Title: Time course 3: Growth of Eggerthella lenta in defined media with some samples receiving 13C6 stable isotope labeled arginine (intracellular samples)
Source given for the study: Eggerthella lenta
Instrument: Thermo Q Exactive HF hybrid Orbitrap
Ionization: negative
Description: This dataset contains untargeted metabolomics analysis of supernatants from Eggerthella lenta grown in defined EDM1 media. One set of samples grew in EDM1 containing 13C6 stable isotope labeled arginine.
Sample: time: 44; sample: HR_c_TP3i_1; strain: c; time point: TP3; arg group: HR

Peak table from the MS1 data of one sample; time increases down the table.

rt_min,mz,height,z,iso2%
11.47,116.9968,1.4e4,-,-
11.49,130.0510,1.4e5,-,-
11.49,91.0204,3.5e4,-,-
11.51,129.0558,1.1e5,-,-
11.51,117.0557,1.9e4,-,-
11.53,111.0201,1.4e5,-,-
11.53,118.0510,1.1e5,-,-
11.53,129.9758,7.2e4,-,-
11.57,212.0169,1.4e4,-,-
11.59,91.0193,4.7e4,-,-
11.61,96.9870,1.3e4,-,-
11.66,61.9796,2.1e4,-,-
11.67,91.0068,2.6e4,-,-
11.70,91.0200,4.8e4,-,-
11.71,130.0510,1.4e5,-,-
11.71,117.0557,1.7e4,-,-
11.73,118.0510,1.2e5,-,-
11.73,102.0197,1.0e5,-,-
11.74,207.9762,1.9e4,-,-
11.75,179.9812,1.8e4,-,-
11.85,129.0558,1.2e5,-,-
11.85,90.9882,4.7e4,-,-
11.85,109.0295,3.0e4,-,-
11.85,115.0401,3.0e4,-,-
11.98,61.9796,2.3e4,-,-
